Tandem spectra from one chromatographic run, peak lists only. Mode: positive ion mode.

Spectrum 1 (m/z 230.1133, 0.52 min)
100.0721 : 5; 109.0271 : 4; 135.9713 : 5; 143.9891 : 5; 162.9542 : 6; 184.1048 : 13; 199.0956 : 6; 202.0148 : 5; 219.0286 : 7; 230.1128 : 100

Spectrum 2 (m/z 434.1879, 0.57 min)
127.0861 : 12; 128.1236 : 10; 174.0024 : 7; 195.0970 : 9; 201.0711 : 10; 289.1679 : 10; 306.1146 : 9; 314.8870 : 7; 375.4410 : 7; 434.1855 : 100

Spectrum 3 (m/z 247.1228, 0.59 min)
82.0564 : 6; 84.0439 : 8; 88.0426 : 7; 101.0724 : 7; 118.0843 : 100; 119.0798 : 7; 130.0500 : 35; 184.0933 : 21; 230.1006 : 40; 247.1233 : 92

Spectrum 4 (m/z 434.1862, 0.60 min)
124.0319 : 7; 169.0988 : 8; 201.0653 : 10; 240.1723 : 12; 257.1975 : 11; 261.1446 : 8; 323.1542 : 8; 344.0551 : 8; 392.1715 : 9; 434.1907 : 100

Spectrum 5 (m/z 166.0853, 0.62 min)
84.9591 : 7; 103.0563 : 3; 105.0478 : 3; 107.0502 : 5; 120.0317 : 4; 120.0793 : 100; 121.0846 : 5; 149.0630 : 3; 162.0074 : 5; 166.0861 : 52

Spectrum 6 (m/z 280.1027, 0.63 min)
84.0474 : 15; 102.0492 : 10; 104.0532 : 28; 133.0315 : 34; 150.0574 : 100; 151.0618 : 16; 152.0549 : 13; 203.1000 : 13; 216.0741 : 20; 280.1046 : 31

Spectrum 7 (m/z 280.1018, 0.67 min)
84.0428 : 23; 85.0492 : 12; 87.0628 : 11; 102.0526 : 11; 104.0524 : 42; 133.0319 : 67; 150.0605 : 100; 158.0997 : 10; 168.0679 : 27; 170.9322 : 14

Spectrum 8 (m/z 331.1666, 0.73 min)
120.0788 : 69; 150.0545 : 8; 166.0867 : 100; 167.0912 : 17; 168.0883 : 7; 168.1432 : 6; 196.9308 : 7; 282.8918 : 6; 295.1353 : 6; 329.1938 : 9

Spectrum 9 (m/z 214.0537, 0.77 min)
116.0695 : 100; 119.0169 : 15; 125.9867 : 14; 140.9931 : 8; 143.9937 : 7; 151.9585 : 7; 167.0160 : 8; 168.9740 : 13; 174.9975 : 9; 205.0802 : 6

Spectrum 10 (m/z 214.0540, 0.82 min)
84.9576 : 17; 96.0479 : 9; 116.0695 : 100; 119.0146 : 33; 121.0048 : 10; 125.0710 : 10; 125.9898 : 13; 151.0503 : 13; 197.0466 : 10; 214.0536 : 25

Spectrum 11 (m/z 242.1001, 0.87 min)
86.0680 : 8; 123.0610 : 6; 146.9646 : 4; 151.9730 : 7; 152.9647 : 7; 190.9584 : 5; 204.0244 : 6; 204.1909 : 11; 224.0877 : 5; 242.1011 : 100

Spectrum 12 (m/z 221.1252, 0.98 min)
85.0661 : 13; 90.0532 : 80; 124.0718 : 15; 136.0755 : 14; 142.0845 : 14; 158.1178 : 21; 173.0905 : 13; 184.0952 : 60; 202.1070 : 100; 203.1105 : 28

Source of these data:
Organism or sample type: Homo sapiens
Mass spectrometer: maXis
Study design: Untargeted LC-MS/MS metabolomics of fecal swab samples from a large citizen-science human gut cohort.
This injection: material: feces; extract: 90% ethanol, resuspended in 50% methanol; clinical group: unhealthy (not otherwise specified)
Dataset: AmericanGut3K dataset
Keywords: Fecal
